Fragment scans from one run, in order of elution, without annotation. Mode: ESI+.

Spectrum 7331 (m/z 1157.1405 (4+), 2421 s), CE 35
922.225 (17), 1094.647 (16), 1262.806 (20), 1288.189 (19), 1292.009 (14), 1381.271 (41), 1427.820 (27), 1465.429 (100), 1466.213 (14), 1893.709 (23)

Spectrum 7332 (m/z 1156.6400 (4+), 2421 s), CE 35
697.765 (14), 878.038 (21), 935.892 (14), 978.246 (13), 1257.336 (14), 1261.981 (14), 1308.884 (20), 1381.700 (16), 1427.627 (13), 1465.264 (100)

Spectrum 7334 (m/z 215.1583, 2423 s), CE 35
74.010 (100), 75.007 (5), 116.046 (47)

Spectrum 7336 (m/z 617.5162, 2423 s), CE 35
335.383 (5), 337.333 (6), 339.332 (5), 505.549 (8), 507.483 (5), 519.441 (10), 525.504 (22), 533.517 (7), 543.567 (18), 599.464 (100)

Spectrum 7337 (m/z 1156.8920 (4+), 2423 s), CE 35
1071.378 (17), 1099.256 (31), 1317.825 (18), 1381.517 (40), 1394.591 (29), 1427.572 (62), 1433.714 (16), 1465.338 (100), 1893.311 (32), 1894.161 (19)

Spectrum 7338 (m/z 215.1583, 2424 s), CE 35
73.987 (100), 75.040 (50), 115.951 (31), 116.989 (31)

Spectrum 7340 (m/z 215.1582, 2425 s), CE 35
74.031 (100), 115.992 (40)

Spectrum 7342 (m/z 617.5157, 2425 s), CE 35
337.353 (7), 339.324 (5), 505.387 (7), 507.510 (5), 519.354 (7), 525.580 (20), 533.523 (7), 543.502 (17), 561.598 (5), 599.440 (100)

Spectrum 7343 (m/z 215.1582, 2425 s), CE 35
73.976 (100), 75.030 (57), 115.977 (34), 117.128 (31)

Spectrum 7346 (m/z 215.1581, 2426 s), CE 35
74.063 (100), 116.077 (40)

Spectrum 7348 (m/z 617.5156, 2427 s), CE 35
337.324 (7), 491.444 (4), 505.425 (6), 519.495 (8), 525.526 (20), 533.489 (7), 543.591 (14), 561.523 (6), 581.553 (4), 599.484 (100)

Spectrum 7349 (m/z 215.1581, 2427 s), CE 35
74.010 (100), 75.025 (64), 115.996 (34), 117.116 (34)

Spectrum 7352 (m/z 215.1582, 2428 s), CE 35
74.032 (100), 116.070 (39)

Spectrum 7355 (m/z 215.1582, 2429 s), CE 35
74.004 (100), 75.025 (60), 116.016 (35), 117.074 (33)

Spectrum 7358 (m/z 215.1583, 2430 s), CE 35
74.016 (100), 75.108 (4), 116.007 (45)

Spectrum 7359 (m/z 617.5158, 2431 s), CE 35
335.322 (5), 339.341 (6), 505.415 (7), 519.491 (8), 525.531 (22), 533.421 (8), 543.608 (16), 561.576 (5), 581.444 (6), 599.465 (100)

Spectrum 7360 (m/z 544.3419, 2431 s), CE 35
184.110 (26), 526.353 (100)

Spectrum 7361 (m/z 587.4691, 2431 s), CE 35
311.341 (5), 335.348 (5), 475.439 (8), 477.465 (12), 489.505 (16), 495.507 (31), 503.342 (10), 513.403 (13), 517.553 (5), 569.381 (100)

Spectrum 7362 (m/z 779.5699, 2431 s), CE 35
337.336 (5), 481.250 (7), 499.343 (5), 617.456 (100), 635.601 (5), 637.490 (8), 725.560 (11), 743.500 (20), 761.293 (84), 761.905 (5)

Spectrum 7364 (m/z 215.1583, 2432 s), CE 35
74.015 (100), 116.014 (43)

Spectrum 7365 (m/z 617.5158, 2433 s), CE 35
337.381 (7), 339.393 (7), 505.402 (7), 519.450 (10), 525.429 (23), 533.474 (9), 543.473 (17), 561.403 (6), 581.443 (6), 599.472 (100)

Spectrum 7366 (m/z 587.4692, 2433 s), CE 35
335.345 (5), 461.472 (5), 463.378 (5), 475.372 (7), 477.502 (11), 489.435 (14), 495.419 (33), 503.473 (13), 513.499 (16), 569.498 (100)

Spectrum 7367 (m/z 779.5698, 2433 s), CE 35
406.969 (5), 463.506 (5), 481.348 (7), 617.530 (100), 725.493 (14), 743.501 (20), 760.252 (8), 761.263 (80)

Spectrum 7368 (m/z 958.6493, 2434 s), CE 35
482.408 (22), 589.533 (17), 599.708 (49), 617.064 (44), 617.664 (100), 707.586 (25), 716.139 (19), 837.402 (18), 896.092 (37), 940.475 (60)

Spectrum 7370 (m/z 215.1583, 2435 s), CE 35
74.049 (100), 116.000 (42)

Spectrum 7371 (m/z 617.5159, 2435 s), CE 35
337.345 (8), 339.290 (5), 491.529 (4), 505.450 (5), 519.393 (7), 525.397 (20), 533.407 (8), 543.485 (17), 561.658 (4), 599.412 (100)

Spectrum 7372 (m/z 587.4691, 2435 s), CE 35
335.343 (5), 475.351 (10), 477.466 (12), 489.500 (14), 495.394 (31), 503.505 (9), 513.514 (14), 517.409 (6), 531.343 (6), 569.427 (100)

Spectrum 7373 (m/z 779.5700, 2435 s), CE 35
337.236 (9), 481.293 (10), 617.617 (100), 681.547 (5), 704.785 (5), 707.649 (7), 725.397 (11), 734.037 (6), 743.397 (19), 761.333 (59)

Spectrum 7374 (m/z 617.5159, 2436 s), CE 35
362.267 (8), 380.150 (9), 520.414 (10), 525.472 (14), 526.498 (23), 534.515 (8), 543.528 (11), 544.422 (20), 599.651 (69), 600.511 (100)

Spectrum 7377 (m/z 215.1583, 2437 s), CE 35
74.057 (100), 115.992 (42)

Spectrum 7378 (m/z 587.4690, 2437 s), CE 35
463.396 (6), 475.507 (9), 477.473 (14), 489.404 (14), 495.444 (31), 503.339 (9), 513.452 (12), 517.478 (5), 531.368 (6), 569.444 (100)

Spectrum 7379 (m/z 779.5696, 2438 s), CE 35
337.363 (8), 463.278 (5), 481.366 (12), 617.547 (100), 681.479 (6), 707.548 (12), 725.365 (21), 743.521 (22), 760.572 (5), 761.297 (76)

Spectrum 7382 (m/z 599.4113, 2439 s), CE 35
203.166 (11), 221.139 (100), 299.229 (14), 391.274 (36), 419.290 (15), 427.344 (15), 507.311 (52), 543.354 (13), 581.306 (38), 582.505 (14)

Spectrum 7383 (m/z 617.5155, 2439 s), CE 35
337.398 (7), 339.277 (5), 491.381 (4), 505.419 (6), 519.436 (8), 525.407 (19), 533.490 (7), 543.502 (15), 561.528 (5), 599.490 (100)

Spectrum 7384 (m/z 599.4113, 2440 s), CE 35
221.119 (100), 222.211 (42), 391.258 (29), 392.342 (35), 428.308 (15), 507.457 (24), 508.332 (43), 543.442 (16), 581.354 (21), 582.483 (55)

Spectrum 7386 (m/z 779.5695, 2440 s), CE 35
407.346 (6), 615.386 (5), 617.492 (100), 691.597 (6), 697.983 (6), 707.649 (8), 719.378 (4), 725.640 (13), 743.426 (23), 761.294 (57)

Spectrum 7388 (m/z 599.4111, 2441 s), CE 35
203.090 (14), 221.100 (100), 299.195 (11), 391.230 (32), 419.269 (11), 427.289 (14), 507.230 (47), 508.416 (10), 581.339 (37), 582.528 (14)

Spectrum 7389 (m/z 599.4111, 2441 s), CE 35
221.215 (100), 222.186 (26), 391.407 (44), 392.378 (18), 419.217 (19), 427.338 (14), 507.400 (29), 508.324 (31), 581.461 (46), 582.367 (49)

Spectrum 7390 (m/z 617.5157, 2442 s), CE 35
337.401 (7), 339.384 (7), 491.408 (6), 505.400 (7), 519.498 (12), 525.623 (21), 533.514 (9), 543.450 (18), 561.391 (5), 599.514 (100)

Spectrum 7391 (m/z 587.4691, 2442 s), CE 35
335.257 (6), 475.423 (10), 477.466 (13), 489.493 (12), 495.422 (34), 503.479 (11), 513.553 (15), 517.466 (5), 531.425 (6), 569.429 (100)

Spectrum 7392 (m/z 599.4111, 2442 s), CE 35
221.089 (92), 222.157 (93), 223.253 (45), 392.253 (43), 393.326 (41), 429.358 (19), 508.215 (33), 509.341 (58), 565.473 (22), 583.386 (100)

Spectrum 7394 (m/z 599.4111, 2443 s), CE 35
203.231 (12), 221.134 (100), 222.170 (10), 391.203 (38), 419.236 (12), 427.310 (19), 507.328 (39), 508.399 (11), 581.376 (36), 582.452 (13)

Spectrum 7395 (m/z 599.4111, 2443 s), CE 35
221.150 (100), 222.220 (30), 299.228 (12), 391.305 (24), 392.385 (27), 419.230 (14), 507.491 (27), 508.448 (32), 581.429 (34), 582.462 (44)

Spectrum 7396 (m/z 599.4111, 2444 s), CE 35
221.086 (87), 222.153 (87), 223.278 (30), 392.327 (36), 393.345 (31), 429.369 (22), 508.487 (35), 509.468 (58), 582.663 (24), 583.390 (100)

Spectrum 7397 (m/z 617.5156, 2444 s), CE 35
337.384 (6), 339.301 (5), 491.501 (5), 505.501 (8), 519.536 (7), 525.433 (19), 533.397 (8), 543.555 (16), 561.521 (6), 599.443 (100)

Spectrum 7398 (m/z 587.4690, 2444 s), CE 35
309.351 (5), 475.380 (10), 477.405 (13), 489.504 (16), 495.436 (37), 503.297 (11), 513.401 (13), 517.565 (6), 531.458 (7), 569.426 (100)

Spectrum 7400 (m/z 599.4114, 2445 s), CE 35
221.132 (100), 222.220 (11), 299.341 (19), 391.284 (37), 419.357 (13), 427.368 (21), 507.281 (46), 508.402 (14), 581.376 (30), 582.482 (14)

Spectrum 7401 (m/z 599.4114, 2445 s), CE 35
221.114 (100), 222.172 (33), 391.277 (34), 392.313 (23), 419.490 (17), 428.371 (15), 507.296 (32), 508.328 (37), 581.406 (36), 582.432 (44)

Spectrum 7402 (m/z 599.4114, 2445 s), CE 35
221.251 (80), 222.221 (61), 223.215 (21), 392.276 (29), 393.375 (36), 428.289 (18), 429.263 (17), 508.279 (20), 509.350 (60), 583.420 (100)

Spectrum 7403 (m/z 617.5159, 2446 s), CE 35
337.353 (7), 339.249 (6), 505.501 (6), 519.478 (9), 525.519 (20), 533.393 (7), 543.497 (18), 561.584 (6), 581.488 (4), 599.477 (100)

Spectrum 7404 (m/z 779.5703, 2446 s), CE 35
337.330 (6), 481.139 (7), 617.584 (100), 707.449 (6), 725.474 (11), 743.357 (22), 760.693 (11), 761.357 (40), 763.864 (4)

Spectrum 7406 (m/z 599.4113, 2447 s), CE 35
203.174 (11), 221.105 (100), 299.282 (12), 391.263 (34), 419.395 (10), 427.323 (20), 507.252 (41), 508.448 (10), 581.445 (34), 582.503 (10)

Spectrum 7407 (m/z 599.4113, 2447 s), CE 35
221.147 (100), 222.192 (35), 299.227 (13), 391.194 (30), 392.274 (29), 428.365 (16), 507.430 (23), 508.305 (41), 581.467 (24), 582.444 (49)

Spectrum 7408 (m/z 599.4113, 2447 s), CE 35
221.195 (99), 222.114 (93), 223.146 (41), 392.334 (51), 393.386 (36), 428.315 (24), 508.471 (36), 509.467 (60), 582.595 (29), 583.429 (100)

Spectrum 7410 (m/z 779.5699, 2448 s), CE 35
463.403 (6), 481.389 (6), 533.468 (5), 617.495 (100), 638.437 (5), 725.497 (7), 733.275 (5), 743.329 (12), 761.405 (70)

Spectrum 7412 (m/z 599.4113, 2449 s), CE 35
221.136 (100), 222.207 (12), 299.123 (15), 391.269 (34), 419.215 (17), 427.303 (22), 507.283 (45), 508.397 (11), 581.373 (35), 582.395 (12)

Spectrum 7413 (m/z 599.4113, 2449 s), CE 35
221.155 (100), 222.254 (40), 391.262 (28), 392.296 (35), 419.307 (13), 420.299 (14), 507.378 (22), 508.310 (47), 581.301 (23), 582.402 (57)

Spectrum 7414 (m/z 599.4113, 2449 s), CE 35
221.164 (76), 222.144 (66), 223.119 (22), 392.246 (25), 393.356 (31), 420.463 (16), 508.344 (18), 509.376 (52), 582.502 (15), 583.426 (100)

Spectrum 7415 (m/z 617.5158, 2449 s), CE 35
337.363 (7), 339.393 (6), 505.487 (9), 507.470 (4), 519.480 (8), 525.457 (22), 533.432 (6), 543.428 (19), 561.440 (5), 599.463 (100)

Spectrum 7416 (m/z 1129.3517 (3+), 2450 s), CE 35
797.259 (100), 825.743 (50), 931.833 (36), 988.093 (30), 988.748 (23), 1023.614 (21), 1080.140 (19), 1080.839 (20), 1790.301 (23), 1791.357 (21)

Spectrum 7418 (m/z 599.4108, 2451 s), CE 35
221.138 (100), 222.221 (12), 247.171 (10), 299.314 (14), 391.286 (31), 419.343 (11), 427.339 (15), 507.317 (41), 581.431 (33), 582.400 (12)

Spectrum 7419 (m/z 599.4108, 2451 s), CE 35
203.255 (15), 221.129 (100), 222.108 (42), 391.340 (27), 392.314 (32), 428.400 (14), 507.527 (30), 508.350 (50), 581.386 (27), 582.522 (59)

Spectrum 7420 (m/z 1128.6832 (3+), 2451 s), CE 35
753.746 (34), 797.341 (100), 825.777 (42), 875.278 (21), 931.595 (20), 988.415 (34), 1024.205 (24), 1080.199 (24), 1734.581 (20), 1791.521 (26)

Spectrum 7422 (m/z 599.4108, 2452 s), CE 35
221.134 (80), 222.138 (80), 223.257 (35), 391.106 (17), 392.259 (23), 393.375 (35), 508.473 (29), 509.380 (61), 565.470 (17), 583.422 (100)

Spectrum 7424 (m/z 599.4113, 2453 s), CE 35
203.150 (12), 221.157 (100), 222.183 (10), 299.321 (11), 365.216 (10), 391.263 (37), 427.342 (16), 507.322 (58), 581.402 (35), 582.490 (10)

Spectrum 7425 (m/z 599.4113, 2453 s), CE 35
221.156 (100), 222.103 (32), 391.258 (28), 392.276 (29), 419.307 (15), 427.430 (13), 507.611 (33), 508.400 (36), 581.386 (29), 582.445 (50)

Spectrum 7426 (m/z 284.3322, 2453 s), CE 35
85.042 (100), 98.995 (16), 157.051 (24), 184.210 (19), 201.157 (21), 213.134 (17), 229.288 (19), 268.213 (82), 269.171 (35), 275.877 (23)

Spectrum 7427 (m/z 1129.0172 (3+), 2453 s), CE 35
753.758 (36), 797.266 (100), 826.145 (24), 875.340 (25), 988.328 (41), 1023.843 (46), 1080.767 (23), 1172.445 (22), 1733.608 (27), 1790.187 (19)

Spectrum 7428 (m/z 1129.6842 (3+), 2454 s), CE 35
753.635 (66), 796.980 (100), 797.735 (85), 825.573 (44), 826.221 (49), 875.367 (39), 988.404 (67), 1023.897 (55), 1080.442 (56), 1735.568 (36)

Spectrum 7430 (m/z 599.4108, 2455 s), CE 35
203.143 (12), 221.177 (100), 222.136 (11), 299.222 (17), 391.246 (39), 427.381 (13), 507.322 (61), 508.385 (15), 581.389 (39), 582.429 (12)

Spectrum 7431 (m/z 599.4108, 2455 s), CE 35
221.121 (100), 222.117 (45), 391.242 (29), 392.240 (34), 428.295 (14), 507.311 (31), 508.265 (54), 543.515 (15), 581.359 (27), 582.444 (52)

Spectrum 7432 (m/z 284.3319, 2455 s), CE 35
85.024 (74), 239.060 (33), 266.199 (36), 268.144 (100)

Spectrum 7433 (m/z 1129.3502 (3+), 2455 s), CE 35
753.682 (36), 797.226 (100), 825.720 (45), 875.170 (25), 931.774 (32), 1023.864 (42), 1080.893 (22), 1734.667 (24), 1790.548 (26), 1791.666 (22)

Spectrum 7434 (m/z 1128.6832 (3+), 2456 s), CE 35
753.760 (69), 797.180 (93), 825.654 (100), 931.537 (50), 988.153 (86), 1023.711 (94), 1080.417 (49), 1634.318 (62), 1733.961 (50), 1791.223 (98)

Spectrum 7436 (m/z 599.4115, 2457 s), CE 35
203.238 (10), 221.130 (100), 299.180 (14), 391.211 (35), 419.312 (13), 427.248 (15), 507.315 (54), 508.387 (17), 581.329 (36), 582.479 (16)

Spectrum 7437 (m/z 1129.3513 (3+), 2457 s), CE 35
796.956 (100), 797.598 (85), 825.843 (85), 875.264 (45), 931.754 (61), 988.373 (71), 1023.707 (55), 1080.457 (60), 1734.695 (41), 1790.772 (46)

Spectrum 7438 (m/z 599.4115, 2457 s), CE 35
221.136 (100), 222.267 (24), 391.304 (34), 392.362 (19), 419.358 (16), 507.313 (51), 508.408 (35), 543.396 (22), 581.429 (53), 582.404 (42)

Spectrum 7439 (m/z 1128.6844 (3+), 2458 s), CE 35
797.063 (92), 825.688 (100), 931.603 (50), 1080.047 (50), 1080.755 (57), 1115.589 (48), 1153.371 (42), 1224.167 (70), 1408.370 (47), 1733.582 (47)

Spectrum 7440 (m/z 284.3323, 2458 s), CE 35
84.970 (60), 224.241 (20), 226.095 (13), 240.005 (15), 243.105 (17), 256.143 (15), 266.296 (67), 267.166 (15), 268.000 (100), 269.070 (33)

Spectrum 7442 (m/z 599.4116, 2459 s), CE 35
203.145 (12), 221.130 (100), 299.295 (13), 391.249 (28), 427.313 (15), 507.320 (52), 508.387 (15), 543.449 (12), 581.430 (28), 582.390 (17)

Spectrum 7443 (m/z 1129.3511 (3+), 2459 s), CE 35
753.747 (64), 796.989 (100), 797.684 (64), 825.560 (49), 932.254 (38), 988.530 (60), 1023.846 (74), 1080.673 (53), 1790.457 (38), 1791.547 (34)

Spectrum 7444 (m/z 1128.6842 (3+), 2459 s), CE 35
725.600 (43), 753.437 (43), 796.931 (100), 816.870 (51), 874.949 (41), 875.617 (45), 931.813 (40), 1634.242 (61), 1635.397 (56), 1790.075 (45)

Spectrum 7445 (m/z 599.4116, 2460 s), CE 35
221.137 (100), 222.195 (38), 391.307 (28), 392.409 (28), 507.451 (32), 508.488 (64), 543.384 (25), 544.386 (20), 581.417 (26), 582.386 (56)

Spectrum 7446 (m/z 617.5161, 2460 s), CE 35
335.347 (4), 337.394 (6), 339.287 (6), 491.482 (5), 505.399 (7), 519.497 (8), 525.533 (20), 533.399 (6), 543.475 (17), 599.461 (100)

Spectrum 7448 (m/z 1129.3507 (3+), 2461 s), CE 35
753.573 (25), 754.311 (27), 797.238 (100), 798.175 (25), 825.767 (52), 931.753 (27), 988.044 (26), 988.667 (20), 1023.917 (32), 1080.795 (44)

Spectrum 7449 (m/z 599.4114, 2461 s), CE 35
203.250 (13), 221.136 (100), 299.261 (15), 391.318 (35), 419.344 (14), 427.425 (19), 507.354 (66), 525.404 (12), 543.400 (17), 581.522 (47)

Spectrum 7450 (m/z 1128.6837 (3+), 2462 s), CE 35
796.917 (100), 797.533 (72), 825.781 (81), 931.535 (48), 988.031 (41), 1408.254 (48), 1633.863 (37), 1634.583 (37), 1733.636 (58), 1790.344 (50)

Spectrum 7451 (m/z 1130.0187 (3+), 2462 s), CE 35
753.732 (38), 797.330 (100), 798.321 (39), 825.980 (58), 932.215 (30), 988.752 (39), 1024.263 (36), 1080.443 (26), 1792.387 (36), 1793.465 (23)

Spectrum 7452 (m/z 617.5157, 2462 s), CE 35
337.331 (8), 339.394 (5), 505.553 (7), 519.470 (8), 525.529 (20), 533.377 (7), 543.505 (17), 561.488 (5), 581.455 (6), 599.471 (100)

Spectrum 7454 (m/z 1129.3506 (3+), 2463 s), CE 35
753.555 (23), 754.316 (25), 797.228 (100), 798.194 (26), 825.770 (54), 931.911 (36), 988.299 (37), 1024.318 (28), 1080.434 (34), 1792.483 (23)

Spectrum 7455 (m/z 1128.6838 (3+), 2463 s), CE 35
753.783 (24), 797.058 (100), 816.794 (32), 825.722 (43), 988.140 (36), 1408.304 (37), 1521.278 (23), 1634.342 (22), 1733.547 (60), 1790.547 (44)

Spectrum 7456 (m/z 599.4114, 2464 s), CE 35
203.249 (11), 221.158 (100), 299.276 (14), 391.392 (31), 419.310 (13), 427.302 (17), 507.323 (57), 543.420 (18), 563.339 (10), 581.387 (45)

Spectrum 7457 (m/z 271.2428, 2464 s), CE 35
94.987 (20), 121.107 (23), 147.012 (22), 161.109 (48), 163.143 (25), 175.122 (76), 187.159 (25), 201.145 (65), 215.169 (100), 229.257 (34)

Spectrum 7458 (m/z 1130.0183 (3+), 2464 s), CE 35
754.292 (33), 797.331 (100), 798.341 (29), 826.283 (45), 875.464 (26), 931.933 (34), 988.436 (38), 1024.009 (31), 1081.224 (24), 1792.618 (25)

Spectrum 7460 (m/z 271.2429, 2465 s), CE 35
95.104 (35), 109.112 (68), 135.034 (26), 149.107 (27), 161.073 (45), 175.121 (80), 187.150 (25), 201.147 (58), 215.195 (100), 229.228 (33)

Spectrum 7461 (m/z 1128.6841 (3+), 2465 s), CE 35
753.482 (29), 797.375 (100), 825.795 (63), 932.065 (31), 988.645 (37), 1024.274 (28), 1080.408 (37), 1734.515 (31), 1790.474 (22), 1791.454 (29)

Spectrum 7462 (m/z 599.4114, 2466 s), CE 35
203.222 (14), 221.107 (100), 299.270 (13), 391.293 (35), 419.336 (12), 427.400 (16), 507.315 (52), 525.431 (11), 543.388 (15), 581.532 (41)

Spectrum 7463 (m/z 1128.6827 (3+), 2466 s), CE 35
797.322 (100), 816.643 (46), 825.631 (50), 875.302 (69), 988.277 (73), 1023.693 (100), 1328.233 (54), 1337.482 (56), 1434.619 (56), 1634.616 (54)

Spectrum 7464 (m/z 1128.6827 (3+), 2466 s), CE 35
754.210 (37), 796.979 (41), 797.669 (100), 825.812 (60), 826.676 (26), 932.291 (27), 988.372 (50), 1023.963 (41), 1080.449 (40), 1792.637 (27)

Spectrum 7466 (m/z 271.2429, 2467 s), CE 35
95.047 (33), 109.046 (65), 149.130 (33), 161.200 (46), 163.114 (28), 175.128 (100), 187.133 (30), 201.175 (69), 215.183 (97), 229.213 (36)

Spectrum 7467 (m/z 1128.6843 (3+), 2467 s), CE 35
753.655 (79), 797.019 (100), 797.722 (79), 826.061 (50), 875.351 (38), 931.925 (55), 988.008 (45), 988.873 (41), 1023.852 (68), 1080.396 (65)

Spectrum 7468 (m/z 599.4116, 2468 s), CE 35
203.182 (12), 221.180 (100), 299.195 (12), 391.333 (36), 419.301 (11), 427.336 (15), 507.329 (48), 525.506 (11), 543.470 (18), 581.387 (39)

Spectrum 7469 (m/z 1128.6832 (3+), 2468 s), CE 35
753.592 (41), 796.960 (100), 816.682 (31), 825.741 (61), 875.308 (30), 931.697 (32), 988.244 (52), 1023.281 (29), 1634.511 (35), 1733.988 (36)

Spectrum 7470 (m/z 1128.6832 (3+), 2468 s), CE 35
753.720 (35), 796.961 (39), 797.758 (100), 826.205 (41), 875.312 (35), 932.057 (42), 988.393 (35), 1024.345 (43), 1080.450 (24), 1792.623 (37)

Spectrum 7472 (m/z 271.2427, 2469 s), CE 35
109.028 (62), 121.087 (27), 149.077 (31), 161.140 (53), 163.099 (28), 175.088 (83), 187.116 (29), 201.190 (67), 215.156 (100), 229.189 (37)

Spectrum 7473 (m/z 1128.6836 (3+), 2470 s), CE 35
753.485 (45), 797.072 (100), 797.684 (68), 825.542 (52), 826.185 (36), 988.089 (35), 988.736 (43), 1024.191 (37), 1734.411 (33), 1791.059 (37)

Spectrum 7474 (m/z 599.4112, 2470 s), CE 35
203.220 (10), 221.125 (100), 299.289 (12), 391.272 (34), 419.319 (12), 427.435 (14), 507.405 (51), 525.485 (11), 543.411 (19), 581.371 (44)

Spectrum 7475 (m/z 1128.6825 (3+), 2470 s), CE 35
753.565 (34), 797.225 (100), 825.778 (45), 875.153 (35), 988.231 (65), 1023.814 (39), 1080.130 (28), 1634.595 (39), 1733.590 (40), 1790.767 (27)

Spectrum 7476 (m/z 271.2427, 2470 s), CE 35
109.037 (31), 110.060 (24), 161.136 (29), 162.187 (31), 175.197 (34), 176.147 (55), 202.195 (62), 215.143 (32), 216.264 (100), 230.206 (37)

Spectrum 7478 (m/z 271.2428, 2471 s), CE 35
95.078 (32), 109.088 (71), 121.032 (31), 149.084 (31), 161.106 (56), 175.105 (85), 187.208 (29), 201.138 (66), 215.181 (100), 229.193 (41)

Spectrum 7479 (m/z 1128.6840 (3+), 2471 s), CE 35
753.819 (73), 797.020 (100), 797.719 (77), 825.740 (94), 875.354 (44), 931.817 (60), 988.356 (70), 1024.035 (72), 1080.637 (63), 1791.561 (45)

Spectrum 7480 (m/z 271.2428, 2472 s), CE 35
109.031 (33), 161.107 (23), 162.126 (34), 175.149 (39), 176.154 (65), 188.235 (23), 202.179 (53), 215.132 (27), 216.267 (100), 230.177 (38)

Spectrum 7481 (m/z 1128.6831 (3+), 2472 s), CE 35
753.881 (69), 796.995 (100), 797.737 (42), 825.638 (64), 875.286 (27), 1080.019 (27), 1634.520 (34), 1733.450 (46), 1789.888 (45), 1790.588 (34)

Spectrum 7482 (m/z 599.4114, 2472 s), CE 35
221.190 (100), 299.250 (11), 391.310 (34), 419.309 (12), 427.297 (14), 507.373 (48), 525.376 (11), 543.458 (22), 563.452 (11), 581.447 (53)

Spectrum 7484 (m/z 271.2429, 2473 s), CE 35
95.088 (28), 109.104 (84), 135.144 (32), 149.021 (29), 161.019 (55), 175.110 (88), 187.199 (29), 201.129 (65), 215.120 (100), 229.274 (34)

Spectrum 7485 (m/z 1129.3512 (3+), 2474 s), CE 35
753.819 (35), 797.252 (100), 825.841 (50), 931.771 (34), 987.980 (23), 988.711 (21), 1023.523 (21), 1024.322 (22), 1080.332 (33), 1734.514 (21)

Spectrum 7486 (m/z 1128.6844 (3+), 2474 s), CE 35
753.680 (46), 797.117 (100), 816.541 (27), 825.532 (47), 987.957 (32), 1023.719 (26), 1634.350 (29), 1733.277 (36), 1790.454 (41), 1877.824 (54)

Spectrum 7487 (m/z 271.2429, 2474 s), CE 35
109.016 (34), 161.116 (26), 162.125 (36), 175.157 (42), 176.109 (65), 188.172 (25), 202.168 (59), 215.276 (38), 216.192 (100), 230.251 (37)

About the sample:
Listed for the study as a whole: Physcomitrium patens, blank sample
Acquired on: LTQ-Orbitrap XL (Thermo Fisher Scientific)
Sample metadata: tissue: gametophore; treatment: 34S treatment; strain: Gransden; organism: Physcomitrium patens
Study: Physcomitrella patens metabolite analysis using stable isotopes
